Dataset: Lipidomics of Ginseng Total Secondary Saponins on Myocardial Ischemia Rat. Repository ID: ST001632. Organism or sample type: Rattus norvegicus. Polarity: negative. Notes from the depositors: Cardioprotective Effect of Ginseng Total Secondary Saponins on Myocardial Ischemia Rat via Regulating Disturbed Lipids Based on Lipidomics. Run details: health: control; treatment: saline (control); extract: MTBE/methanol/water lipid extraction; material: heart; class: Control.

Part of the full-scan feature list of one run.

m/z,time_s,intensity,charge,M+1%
771.638,824,1.1e4,1,43
1025.253,824,6.3e3,-,-
719.619,824,3.9e3,-,-
1027.252,824,3.2e3,-,-
1033.744,824,2.8e3,-,-
692.443,824,1.5e3,3,104
826.633,825,1.4e4,1,57
949.671,825,8.4e3,-,-
922.579,825,3.8e3,-,-
902.685,825,3.5e3,-,-
894.620,825,3.3e3,-,-
940.796,825,2.8e3,-,-
1185.689,825,2.3e3,1,64
870.545,825,1.6e3,-,-
683.526,826,4.9e3,-,-
785.514,826,3.9e3,-,-
682.532,826,1.3e3,-,-
861.711,827,7.3e3,1,68
852.649,827,3.7e3,1,44
857.675,827,3.2e3,-,-
856.597,827,1.8e3,-,-
833.611,828,3.0e3,-,-
977.740,828,3.0e3,-,-
790.581,828,1.7e3,-,-
895.550,828,1.4e3,-,-
1009.682,830,9.1e3,1,46
436.853,830,4.9e3,-,-
957.667,830,4.5e3,-,-
1077.670,830,4.4e3,-,-
863.677,830,3.3e3,-,-
705.510,830,2.5e3,-,-
931.664,830,2.3e3,-,-
792.557,830,2.0e3,-,-
792.543,830,1.6e3,-,-
899.582,830,1.5e3,-,-
712.645,831,8.2e3,1,46
724.646,831,4.7e3,-,-
749.524,831,1.5e3,-,-
713.500,831,1.3e3,-,-
710.630,832,1.2e4,-,-
1002.753,832,1.1e4,1,70
814.633,832,6.7e3,1,64
763.603,832,6.4e3,1,41
774.622,832,4.7e3,-,-
688.605,832,4.5e3,1,59
713.573,832,4.4e3,1,45
745.646,832,4.2e3,-,-
723.625,832,3.9e3,-,-
696.605,832,3.6e3,-,-
734.610,832,3.5e3,-,-
664.624,832,3.0e3,-,-
739.590,832,2.9e3,1,58
768.545,832,2.6e3,-,-
966.661,832,2.4e3,-,-
712.577,832,1.6e3,-,-
681.661,832,1.1e3,-,-
928.796,833,3.0e3,-,-
940.646,833,2.3e3,-,-
788.545,833,1.6e3,-,-
890.685,834,9.3e3,1,52
762.514,834,3.2e3,-,-
714.508,834,2.7e3,-,-
829.581,834,2.2e3,-,-
788.523,834,1.9e3,-,-
660.629,834,1.6e3,-,-
942.640,834,1.1e3,-,-
952.738,835,5.6e3,1,65
1096.759,835,3.4e3,1,68
835.530,835,2.5e3,-,-
791.621,835,2.2e3,-,-
733.542,835,1.3e3,-,-
766.609,835,1.2e3,-,-
916.702,836,9.7e3,1,66
939.641,836,4.9e3,-,-
984.689,836,2.1e3,-,-
413.279,836,1.9e3,-,-
1054.785,837,1.1e4,1,56
1046.742,837,5.3e3,1,74
600.390,837,3.6e3,-,-
736.479,837,3.2e3,-,-
794.572,837,1.4e3,-,-
924.508,837,1.1e3,-,-
1077.737,838,4.6e3,1,75
791.490,839,5.1e3,-,-
878.592,839,1.8e3,-,-
1035.765,841,3.1e3,-,-
739.512,841,2.8e3,-,-
902.514,841,2.4e3,-,-
852.498,842,3.5e3,1,31
870.548,842,2.9e3,-,-
738.662,842,2.1e3,-,-
899.650,842,1.7e3,-,-
741.527,842,1.5e3,-,-
733.646,843,1.1e4,1,50
834.527,843,5.9e3,-,-
846.583,843,4.6e3,-,-
850.560,843,3.7e3,-,-
904.575,843,3.5e3,-,-
820.581,843,2.2e3,-,-
899.582,843,2.0e3,-,-
830.610,844,1.1e4,1,43
778.597,844,6.9e3,1,48
720.631,844,5.9e3,1,44
1023.698,844,5.0e3,1,64
885.466,844,4.3e3,-,-
695.664,844,2.4e3,-,-
923.582,844,1.9e3,-,-
966.566,844,1.8e3,-,-
695.603,844,1.7e3,-,-
850.499,844,1.3e3,-,-
896.636,845,7.0e3,1,45
702.620,845,4.2e3,1,57
752.594,845,3.5e3,-,-
942.814,845,3.3e3,-,-
748.626,845,2.7e3,-,-
764.524,845,2.0e3,-,-
811.530,845,2.0e3,-,-
836.556,845,1.6e3,-,-
815.506,846,3.3e3,1,59
694.829,846,1.3e3,-,-
1072.759,847,2.6e3,-,-
872.565,847,2.3e3,-,-
763.511,847,1.5e3,-,-
896.565,847,1.4e3,-,-
747.567,847,9.6e2,-,-
1004.770,848,1.4e4,1,75
883.494,848,1.7e3,-,-
1030.787,850,8.7e3,1,64
1101.274,850,5.6e3,1,38
1099.275,850,5.1e3,1,85
886.470,850,2.0e3,-,-
696.651,851,5.9e3,-,-
920.487,853,1.4e3,-,-
698.623,854,6.6e3,1,31
1022.743,854,4.0e3,1,53
736.480,854,3.3e3,-,-
747.662,854,2.7e3,-,-
662.646,855,2.9e3,-,-
748.665,855,2.4e3,-,-
776.638,856,6.5e3,1,48
725.641,856,5.4e3,1,54
836.566,856,2.0e3,-,-
418.293,856,1.5e3,-,-
601.394,856,1.4e3,-,-
828.554,857,1.2e4,-,-
1006.787,857,7.2e3,1,69
985.749,857,5.8e3,1,54
1056.802,857,4.7e3,1,56
1011.765,858,9.7e3,1,62
1048.759,858,5.0e3,1,65
1037.782,858,2.6e3,-,-
830.564,858,1.9e3,-,-
851.564,858,1.6e3,-,-
792.494,859,2.7e3,-,-
918.719,859,2.0e3,-,-
803.629,861,1.6e3,-,-
855.580,861,1.4e3,-,-
886.555,861,1.4e3,-,-
894.548,862,3.5e3,1,42
941.639,865,1.4e3,-,-
741.527,865,1.0e3,-,-
600.390,867,4.6e3,-,-
918.494,867,2.3e3,-,-
627.409,868,2.1e3,-,-
1032.803,869,4.4e3,1,73
790.581,869,1.6e3,-,-
828.576,870,3.7e3,-,-
923.584,872,2.2e3,-,-
737.484,872,1.7e3,-,-
870.549,875,2.8e3,-,-
902.514,875,2.0e3,-,-
875.598,875,1.3e3,-,-
678.500,875,1.2e3,-,-
683.526,875,9.9e2,-,-
966.568,877,1.8e3,-,-
982.786,878,6.9e3,1,62
969.755,878,6.1e3,1,66
995.770,878,3.0e3,-,-
1008.802,878,2.7e3,1,72
763.511,878,2.0e3,-,-
899.583,878,1.8e3,-,-
740.459,878,8.7e2,-,-
1013.781,879,4.4e3,1,56
872.564,880,1.4e3,-,-
602.387,880,1.2e3,-,-
905.577,883,2.1e3,-,-
854.576,884,1.1e4,-,-
716.474,884,7.5e3,1,19
939.640,884,4.7e3,1,67
966.660,884,2.9e3,-,-
778.558,884,1.9e3,-,-
805.408,885,5.9e3,-,-
724.981,887,4.7e3,-,-
1186.736,887,2.4e3,-,-
724.480,891,7.4e3,-,-
836.562,898,1.1e3,-,-
967.662,899,2.1e3,-,-
714.507,900,1.2e3,-,-
805.407,902,6.4e3,-,-
966.659,904,4.0e3,-,-
